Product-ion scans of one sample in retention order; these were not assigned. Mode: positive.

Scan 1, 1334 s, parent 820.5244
**MAIN PEAKS (>15%)** 761.4333,762.4618,820.5167
**OTHER PEAKS (<15%)** 227.0518,284.0085,526.3102,599.5125,638.4769,703.5768,706.5115,753.8985,764.4407,765.4818,797.2456

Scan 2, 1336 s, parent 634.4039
**MAIN PEAKS (>15%)** 634.4026
**OTHER PEAKS (<15%)** 97.0571,98.9892,104.0942,124.9987,184.0658,308.2935,410.2840,412.2812,420.1597,453.2994,494.3312,625.7706,632.5960

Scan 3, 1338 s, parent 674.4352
**MAIN PEAKS (>15%)** 674.4346
**OTHER PEAKS (<15%)** 104.1071,124.9995,184.0785,313.2242,363.0749,431.1554,459.2695,547.3237,613.2870,620.4298,641.4658,657.6016,672.3651

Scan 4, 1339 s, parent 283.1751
**MAIN PEAKS (>15%)** 99.9808,111.0550,117.0482,142.9186,144.0211,150.0945,163.0032

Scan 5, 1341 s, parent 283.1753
**MAIN PEAKS (>15%)** 64.0338,118.0592,133.8623,136.9997,154.0399,255.0541,257.1497,279.0669

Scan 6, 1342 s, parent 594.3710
**MAIN PEAKS (>15%)** 594.3745
**OTHER PEAKS (<15%)** 98.9808,109.1052,120.0721,124.9951,184.0734,347.4200,357.1341,408.2009,411.3108,491.6012,591.3574,591.4420,592.5946

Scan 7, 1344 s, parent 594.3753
**MAIN PEAKS (>15%)** 594.3743
**OTHER PEAKS (<15%)** 97.0918,98.9887,104.1048,124.9958,134.0820,184.0737,391.3948,411.3178,415.2623,483.1493,496.3268,519.2495,526.3007

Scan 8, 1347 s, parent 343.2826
**MAIN PEAKS (>15%)** 98.9747,110.0990,122.0681,263.1856,264.2690,265.2716,283.1640,306.1707,327.1988,328.2167
**OTHER PEAKS (<15%)** 133.1001,305.2121,327.8529

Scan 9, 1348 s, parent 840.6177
**MAIN PEAKS (>15%)** 782.5699,783.5677,784.5751
**OTHER PEAKS (<15%)** 54.9929,98.9801,124.9910,321.9432,525.9617,572.3174,615.3580,785.5710,786.6003,787.5936,790.6074

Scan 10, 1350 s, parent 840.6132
**MAIN PEAKS (>15%)** 782.5710,783.5576,784.5690
**OTHER PEAKS (<15%)** 184.0869,279.1100,406.8527,600.5051,746.5874,783.7459,784.3098,785.5499,786.6407,812.5703,823.5420

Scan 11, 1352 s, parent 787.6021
**MAIN PEAKS (>15%)** 787.5953
**OTHER PEAKS (<15%)** 87.0939,124.9950,184.0723,185.0553,282.0932,501.0710,505.3588,649.5170,653.2533,685.3242,776.8948,782.5412,783.4261

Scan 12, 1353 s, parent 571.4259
**MAIN PEAKS (>15%)** 97.1012,99.1113,125.0203,267.1953,309.2030,353.2073,371.2240,372.2446,403.3569,485.3141,511.3845,535.4643,547.3448,567.3047

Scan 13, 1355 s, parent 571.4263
**MAIN PEAKS (>15%)** 133.0807,265.1555,265.7155,283.1717,297.3244,327.2107,341.3333,371.2231,372.2213,385.3587,403.2426,421.2187,428.2506,552.4518

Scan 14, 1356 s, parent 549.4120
**MAIN PEAKS (>15%)** 117.0767,177.1077,298.3313,309.1917,327.1930,359.3636,385.3519,401.2459,430.2491,447.4157,459.2749,486.2740,541.8947,547.3144

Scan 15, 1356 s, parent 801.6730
**MAIN PEAKS (>15%)** 124.9953,266.9848,283.9921,313.2636,489.2221,547.2628,745.4815,784.5870,801.6678
**OTHER PEAKS (<15%)** 121.0898,478.2984,520.4980,621.4719,767.4634

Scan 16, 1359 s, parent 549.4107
**MAIN PEAKS (>15%)** 132.0857,133.0817,177.1019,298.3519,299.3390,341.3408,342.3470,385.3617,411.3032,442.4362,460.3068,479.3324,491.3517,503.3104

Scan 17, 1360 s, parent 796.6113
**MAIN PEAKS (>15%)** 104.0995,124.9945,739.4672,796.6109
**OTHER PEAKS (<15%)** 105.1137,445.2792,511.3393,520.4970,544.9760,658.6185,737.3420,740.4422,748.9153,786.5997

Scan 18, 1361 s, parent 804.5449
**MAIN PEAKS (>15%)** 745.4781,746.4696,804.5448
**OTHER PEAKS (<15%)** 96.0889,110.1141,146.9942,184.0688,313.2709,314.2653,387.2799,599.5451,621.4798,623.4876,761.5799

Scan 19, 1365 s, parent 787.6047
**MAIN PEAKS (>15%)** 787.6035
**OTHER PEAKS (<15%)** 98.9843,104.0988,184.0704,186.0733,357.3395,526.3475,562.4756,582.8276,678.0902,702.3787,732.5559,735.7444,781.5356

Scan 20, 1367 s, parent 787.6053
**MAIN PEAKS (>15%)** 787.5990
**OTHER PEAKS (<15%)** 98.9730,111.0802,120.9588,121.0907,124.9986,184.0737,184.1512,493.4976,528.3495,649.5159,732.5328,733.5333,741.5643

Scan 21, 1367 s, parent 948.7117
**MAIN PEAKS (>15%)** 135.1632,268.0149,322.9337,460.2762,464.0357,472.7146,478.3172,562.2086,758.2422,783.5186,821.5234,834.1318,915.6658,931.6702

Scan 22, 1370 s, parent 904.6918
**MAIN PEAKS (>15%)** 307.9698,321.9049,342.3478,569.3744,570.2218,607.5021,624.9857,749.1838,757.5276,798.4473,802.8046,888.6818,889.4493,889.7997

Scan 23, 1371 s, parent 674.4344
**MAIN PEAKS (>15%)** 338.3391,339.3431,674.4363
**OTHER PEAKS (<15%)** 95.0862,100.0779,109.0977,121.0969,184.0697,282.2830,303.3025,321.3107,322.3104,340.3459,531.3882

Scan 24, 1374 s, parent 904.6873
**MAIN PEAKS (>15%)** 257.9451,285.1729,305.9671,354.3246,403.8569,419.9912,565.1003,586.2515,647.4692,724.5023,728.2593,730.5238,770.4924,886.5989

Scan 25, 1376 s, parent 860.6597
**MAIN PEAKS (>15%)** 133.0904,283.1762,283.9872,284.9976,341.3296,342.3379,385.3481,491.1786,518.3174,726.5463,797.9572,844.6341,844.8411,860.6649

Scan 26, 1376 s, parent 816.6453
**MAIN PEAKS (>15%)** 353.2215,386.3738,491.4407,760.5710,761.5969,800.6141,801.6096,816.6445
**OTHER PEAKS (<15%)** 283.9811,399.1777,577.5216,784.4910,797.7204,799.6312

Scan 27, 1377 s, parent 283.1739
**MAIN PEAKS (>15%)** 91.0461,118.0590,119.0645,136.0539,141.0323,205.8258,265.2659,270.8258
**OTHER PEAKS (<15%)** 99.0676

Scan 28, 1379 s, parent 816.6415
**MAIN PEAKS (>15%)** 760.5711,761.5560,799.5993,800.6154,816.6490
**OTHER PEAKS (<15%)** 115.0692,124.9927,409.2929,520.4890,548.3376,579.5032,644.8895,716.1185,762.5887

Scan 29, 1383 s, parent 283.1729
**MAIN PEAKS (>15%)** 89.0339,117.0563,139.0408,144.0708,281.1614

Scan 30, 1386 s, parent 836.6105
**MAIN PEAKS (>15%)** 97.0657,184.0694,504.3503,627.5286,686.2509,710.9814,782.5672,836.6137
**OTHER PEAKS (<15%)** 185.1304,329.2047,599.4972,652.5152,783.5844,823.7936

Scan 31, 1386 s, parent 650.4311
**MAIN PEAKS (>15%)** 633.3841,650.4302
**OTHER PEAKS (<15%)** 104.0997,107.0815,119.0807,124.9957,229.9866,394.1895,546.2231,588.9088,633.5701,634.4206,648.4217,648.8777

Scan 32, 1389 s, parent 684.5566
**MAIN PEAKS (>15%)** 385.3676,667.5281,668.5266,684.5566
**OTHER PEAKS (<15%)** 109.0943,118.9107,297.2179,309.1925,341.3311,415.2536,579.4819,624.5010,665.3439,669.5427

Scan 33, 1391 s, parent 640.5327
**MAIN PEAKS (>15%)** 341.3371,371.2223,385.3603,623.5045,624.5106,625.5001,640.5240
**OTHER PEAKS (<15%)** 134.0844,266.2737,283.1668,309.1854,372.2286,386.3647,535.4439

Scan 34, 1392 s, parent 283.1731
**MAIN PEAKS (>15%)** 101.0667,114.0046,117.0526,118.0664,125.0018,127.0952,179.0789,204.0735,253.0241,257.0914,268.2268

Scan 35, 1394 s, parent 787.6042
**MAIN PEAKS (>15%)** 787.6009
**OTHER PEAKS (<15%)** 86.0893,104.1024,120.9565,124.9951,170.0894,184.0801,313.3120,504.3537,556.3965,647.4808,732.5607,747.5075,783.5787

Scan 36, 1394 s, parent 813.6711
**MAIN PEAKS (>15%)** 184.0729,813.6747
**OTHER PEAKS (<15%)** 124.9996,341.3079,465.3224,504.3731,513.1961,579.9631,591.4409,629.5283,697.6473,716.0103,769.5294,800.5881

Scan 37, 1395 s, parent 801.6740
**MAIN PEAKS (>15%)** 284.0031,520.4971,801.6699
**OTHER PEAKS (<15%)** 86.1052,123.1327,184.1012,352.2884,489.2261,547.2426,745.4836,760.6136,776.4355,784.6203,785.4642

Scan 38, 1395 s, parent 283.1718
**MAIN PEAKS (>15%)** 114.0088,118.0725,119.0642,125.0102,133.0780,193.0822,257.0875,261.9353,281.0945,281.2823

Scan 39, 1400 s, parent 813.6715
**MAIN PEAKS (>15%)** 104.1086,184.0757,799.6409,813.6660
**OTHER PEAKS (<15%)** 124.9982,392.3833,407.4276,415.7900,426.3763,496.8373,534.3494,716.5122,797.6097,800.6005

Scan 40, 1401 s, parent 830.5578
**MAIN PEAKS (>15%)** 146.9881,283.9891,341.3073,548.5250,549.4884,647.4917,648.5408,747.5427,771.5173,773.5444,796.4177,830.5609
**OTHER PEAKS (<15%)** 264.9448,284.9847

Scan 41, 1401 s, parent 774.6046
**MAIN PEAKS (>15%)** 385.2693,386.2799,392.2880,635.5283,774.5981
**OTHER PEAKS (<15%)** 104.0869,105.0705,117.0682,345.1813,393.3052,467.2855,508.2691,509.2782,636.5607

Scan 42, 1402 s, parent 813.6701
**MAIN PEAKS (>15%)** 97.0634,104.1027,124.9965,125.9956,184.0660,348.7756,426.0101,523.3695,569.3947,628.5237,678.5222,715.2915,799.6012,800.6024

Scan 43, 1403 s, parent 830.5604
**MAIN PEAKS (>15%)** 370.3284,648.4909,772.4721,773.4873,815.5553,816.5869,830.5552
**OTHER PEAKS (<15%)** 91.0468,323.0055,341.3031,489.2641,635.3914,647.5097,774.5949

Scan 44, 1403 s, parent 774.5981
**MAIN PEAKS (>15%)** 385.2742,392.2944,393.2951,635.5287,774.5977
**OTHER PEAKS (<15%)** 93.0648,124.9925,294.3091,386.2676,387.2819,390.2686,391.2709,634.5372,636.5328

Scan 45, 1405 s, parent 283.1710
**MAIN PEAKS (>15%)** 104.0453,109.0934,119.0660,120.1463,123.0706,138.9876,139.0577,257.0862,262.2500

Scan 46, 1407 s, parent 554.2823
**MAIN PEAKS (>15%)** 413.2636,414.2709
**OTHER PEAKS (<15%)** 92.0523,105.0693,119.0894,298.3529,324.1239,333.2118,355.2711,415.2712,491.4148,551.3229,551.6307,552.6184

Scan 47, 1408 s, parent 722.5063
**MAIN PEAKS (>15%)** 284.6971,291.2124,313.2556,319.1949,395.2503,470.3303,493.3342,528.3609,578.5092,579.5126,586.4291,666.4747,702.4988,720.5676

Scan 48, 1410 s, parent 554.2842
**MAIN PEAKS (>15%)** 413.2612,414.2707,551.6251
**OTHER PEAKS (<15%)** 93.0637,103.0338,105.0664,277.0320,283.1743,327.1967,371.7037,417.2952,535.4598,551.8259,552.6435

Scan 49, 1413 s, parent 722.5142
**MAIN PEAKS (>15%)** 117.0884,284.7022,291.2108,313.7290,371.7529,395.2561,435.2885,493.3368,526.3524,528.3593,578.5161,579.5245,586.4055,720.5549

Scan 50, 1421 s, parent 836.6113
**MAIN PEAKS (>15%)** 125.0037,779.6053,820.4259,836.6048
**OTHER PEAKS (<15%)** 56.8982,95.0784,340.8174,415.2111,479.3590,569.2306,621.4566,641.5717,644.4340,737.8222

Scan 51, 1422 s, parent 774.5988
**MAIN PEAKS (>15%)** 385.2809,774.5930
**OTHER PEAKS (<15%)** 133.1052,142.9143,286.9466,294.3045,386.2747,390.2747,392.3052,635.5291,636.5388,649.4811,676.1663,756.5449

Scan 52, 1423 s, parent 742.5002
**MAIN PEAKS (>15%)** 603.5298,604.5259,740.5009,742.4985
**OTHER PEAKS (<15%)** 109.0958,120.9686,262.2510,308.2794,380.7866,480.2953,599.5208,605.5419,682.4553,739.5068

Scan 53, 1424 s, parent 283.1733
**MAIN PEAKS (>15%)** 91.0548,111.0642,114.0332,149.9251,257.0652

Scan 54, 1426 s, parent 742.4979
**MAIN PEAKS (>15%)** 603.5311,604.5334,740.5118,742.4983
**OTHER PEAKS (<15%)** 120.9601,123.1111,407.2769,437.2730,598.4747,599.5106,601.5322,605.5300,725.5419,739.4932

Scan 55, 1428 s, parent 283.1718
**MAIN PEAKS (>15%)** 57.0604,119.0751,125.0009,263.8918
**OTHER PEAKS (<15%)** 258.8557

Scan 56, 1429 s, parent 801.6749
**MAIN PEAKS (>15%)** 95.0798,124.9988,125.9971,365.3083,745.4813,758.5522,784.6564,786.5684,801.6779
**OTHER PEAKS (<15%)** 102.0631,284.9987,476.3046,786.4348,798.5823

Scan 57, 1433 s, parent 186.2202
**MAIN PEAKS (>15%)** 130.1524,131.1532
**OTHER PEAKS (<15%)** 117.3932,169.4420

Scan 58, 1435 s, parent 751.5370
**MAIN PEAKS (>15%)** 97.0611,284.7039,349.2555,377.2676,389.2982,435.2780,470.3262,493.3293,494.3470,586.4150,609.5052,702.5142,749.5753,751.5403

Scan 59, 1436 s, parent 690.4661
**MAIN PEAKS (>15%)** 690.4641
**OTHER PEAKS (<15%)** 104.1049,115.0689,124.9969,184.0723,297.1951,504.3196,629.2383,671.4541,673.4200,674.4171,675.4740,687.1064,688.4449

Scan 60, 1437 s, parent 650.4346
**MAIN PEAKS (>15%)** 650.4352
**OTHER PEAKS (<15%)** 98.9793,109.0612,125.0004,184.0734,307.2755,331.1327,337.2845,441.3467,577.2585,596.3171,633.4016,634.4022,648.4235

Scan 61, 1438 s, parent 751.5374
**MAIN PEAKS (>15%)** 115.0713,258.1604,284.6963,291.2069,293.7097,313.7346,349.2525,395.2679,586.4123,626.4253,644.4582,689.4672,691.4498,748.5671

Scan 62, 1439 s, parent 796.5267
**MAIN PEAKS (>15%)** 737.4432,796.5226
**OTHER PEAKS (<15%)** 86.0936,115.0755,338.2147,341.3269,503.8703,577.5046,724.0389,738.4510,750.4449,780.5710,781.5419,782.8463

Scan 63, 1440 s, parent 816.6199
**MAIN PEAKS (>15%)** 758.5639,759.5714,760.5686
**OTHER PEAKS (<15%)** 104.1084,115.0670,184.0720,308.2347,429.8023,622.9223,690.4247,722.4995,761.5602,762.0065,771.2327

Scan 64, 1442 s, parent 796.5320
**MAIN PEAKS (>15%)** 796.5222
**OTHER PEAKS (<15%)** 99.0698,125.0279,308.2570,319.2076,371.7554,430.6721,475.2830,483.1149,511.3626,737.4604,738.4482,738.6170,739.4440

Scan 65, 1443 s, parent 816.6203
**MAIN PEAKS (>15%)** 758.5605,759.5681,760.5616
**OTHER PEAKS (<15%)** 86.0941,104.1094,184.0788,583.4095,591.3541,635.3979,671.8595,758.7751,760.7681,761.5818,800.5770

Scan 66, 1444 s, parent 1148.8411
**MAIN PEAKS (>15%)** 597.4781,721.4714,758.5621,759.5641,780.5421,781.5449,782.5522
**OTHER PEAKS (<15%)** 184.0682,575.4997,576.5076,598.4838,722.4766,760.5642,783.5582

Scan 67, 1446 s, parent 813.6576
**MAIN PEAKS (>15%)** 758.5635,759.5683
**OTHER PEAKS (<15%)** 86.1031,104.1117,124.9935,175.1270,184.0784,299.7411,314.2257,572.6569,602.8831,761.7739,802.1267,813.6592

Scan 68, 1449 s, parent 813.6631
**MAIN PEAKS (>15%)** 758.5640,759.5632
**OTHER PEAKS (<15%)** 98.9843,104.1000,124.9936,184.0656,411.3161,665.1414,688.4073,759.3562,760.5726,761.5762,765.1224,781.5443

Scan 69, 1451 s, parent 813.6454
**MAIN PEAKS (>15%)** 758.5599,759.5670
**OTHER PEAKS (<15%)** 104.1005,124.9941,133.0873,184.0871,185.1283,291.2173,497.3449,581.4195,702.8060,708.5083,722.5402,759.2974

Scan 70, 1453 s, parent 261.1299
**MAIN PEAKS (>15%)** 55.3588,75.2994

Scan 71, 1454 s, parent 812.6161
**MAIN PEAKS (>15%)** 124.9945,758.5606,812.6178
**OTHER PEAKS (<15%)** 45.9698,98.9785,104.1047,117.0924,184.0818,185.0881,447.3148,644.4316,717.5639,759.6828,797.7169

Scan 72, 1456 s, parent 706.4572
**MAIN PEAKS (>15%)** 689.4552,690.4564
**OTHER PEAKS (<15%)** 124.9981,184.0723,281.1930,417.2845,489.3509,650.4370,651.4641,688.4336,691.4775,703.5760,704.5536,704.7926

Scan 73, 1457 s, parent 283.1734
**MAIN PEAKS (>15%)** 53.9144,117.0351,126.0875,281.0848
**OTHER PEAKS (<15%)** 268.2845

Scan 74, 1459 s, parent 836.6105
**MAIN PEAKS (>15%)** 105.1044,222.0757,349.2500,400.7782,419.2935,528.4390,596.5002,597.4802,652.5986,780.5306,781.7744,788.8107,836.6144
**OTHER PEAKS (<15%)** 281.8215

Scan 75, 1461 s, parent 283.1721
**MAIN PEAKS (>15%)** 133.0776,150.2777,257.1052

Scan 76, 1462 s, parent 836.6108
**MAIN PEAKS (>15%)** 712.4847,780.5441,836.6030
**OTHER PEAKS (<15%)** 124.9960,127.0120,270.7020,362.4478,471.1782,562.2245,575.5132,654.6240,656.5773,692.4586,772.5701

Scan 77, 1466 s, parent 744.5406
**MAIN PEAKS (>15%)** 601.5162,602.5037,603.5343,604.5390
**OTHER PEAKS (<15%)** 135.1137,310.3085,482.3066,605.5336,606.5232,683.4441,690.4432,726.4766,727.5962,742.5140

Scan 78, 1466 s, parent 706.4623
**MAIN PEAKS (>15%)** 689.4572,690.4596,704.4913,706.4547
**OTHER PEAKS (<15%)** 86.0878,124.9966,439.2148,504.2989,650.4490,686.5605,688.4746,689.1089,691.4612,703.5663

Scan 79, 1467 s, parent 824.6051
**MAIN PEAKS (>15%)** 117.0830,181.0525,184.0606,291.2018,320.2350,322.7404,340.2293,349.2424,498.3580,511.3452,512.5181,579.3837,591.3556,645.4530

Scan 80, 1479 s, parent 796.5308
**MAIN PEAKS (>15%)** 737.4386,738.4457,758.5435,796.5356
**OTHER PEAKS (<15%)** 104.0990,407.2808,415.2806,572.5776,643.9521,708.5397,739.4485,759.5688,780.5971,781.5524

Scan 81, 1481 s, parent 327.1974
**MAIN PEAKS (>15%)** 283.1710
**OTHER PEAKS (<15%)** 121.0152,134.1051,188.1130,280.0846,281.9955,282.0891,282.9616,283.3423,283.8018,308.2946

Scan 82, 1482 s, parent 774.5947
**MAIN PEAKS (>15%)** 774.5991
**OTHER PEAKS (<15%)** 98.9764,104.1012,125.0019,284.9914,383.2257,545.4032,586.5463,605.5522,686.4388,711.4128,718.4553,758.8527,761.5920

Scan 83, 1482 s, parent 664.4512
**MAIN PEAKS (>15%)** 124.9974,341.1187,537.3450,621.4354,649.4310,664.4528
**OTHER PEAKS (<15%)** 184.0732,282.1062,477.3193,550.3334,569.3239,606.4050,648.4380,650.4583

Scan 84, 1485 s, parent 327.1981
**MAIN PEAKS (>15%)** 283.1714,286.1334,294.1325
**OTHER PEAKS (<15%)** 280.1216,287.2427

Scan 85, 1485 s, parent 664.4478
**MAIN PEAKS (>15%)** 537.3342,621.4252,649.4280,664.4507
**OTHER PEAKS (<15%)** 124.9974,282.1059,477.3176,494.2621,538.3364,569.3190,593.4019,606.4021,620.4534,650.4254

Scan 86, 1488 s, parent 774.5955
**MAIN PEAKS (>15%)** 774.5902
**OTHER PEAKS (<15%)** 95.0772,98.9784,184.0639,266.9946,297.9376,299.0666,371.0927,374.1034,393.4026,681.4528,742.4327,757.4258,758.5649

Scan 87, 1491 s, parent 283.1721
**MAIN PEAKS (>15%)** 91.0505,107.0758,131.0577,257.0877

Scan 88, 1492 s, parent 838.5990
**MAIN PEAKS (>15%)** 115.0727,117.0906,284.7199,285.2006,287.1826,290.7183,294.7119,313.7352,349.2507,569.4173,586.3997,644.4493,649.4144,838.6029

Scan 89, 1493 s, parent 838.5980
**MAIN PEAKS (>15%)** 284.6972,313.7232,342.7370,349.2509,435.3008,475.2883,493.3456,494.3390,533.3152,586.3998,587.4101,702.4929,707.4443,838.5926

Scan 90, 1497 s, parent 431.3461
**MAIN PEAKS (>15%)** 109.0656,111.1258,311.2860,429.3663,431.3441
**OTHER PEAKS (<15%)** 103.1333,128.0568,149.0636,151.0792,347.2355,362.2695,393.2924,413.3264,415.2581

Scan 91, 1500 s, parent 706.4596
**MAIN PEAKS (>15%)** 689.4614,690.4567,704.4830,706.4680
**OTHER PEAKS (<15%)** 124.9972,126.0032,184.0705,383.1513,650.4343,664.4517,688.4559,691.4600,703.5676,704.8004

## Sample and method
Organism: Homo sapiens
Instrument: micrOTOF-Q II
Extract: acetonitrile-methanol (1:1)
Clinical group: COVID-19 (SARS-CoV-2), hospitalized
Material: blood
Method: reverse phase C18, ESI positive, micrOTOF-Q II
Dataset: Randomized clinical trial for the treatment of moderate to severe cases of the disease caused by the new coronavirus-2019 with chloroquine and placebo versus chloroquine and colchicine
Tags: SARS-CoV-2, Covid-19, chloroquine, colchicine, CoronaMassKB
Accession: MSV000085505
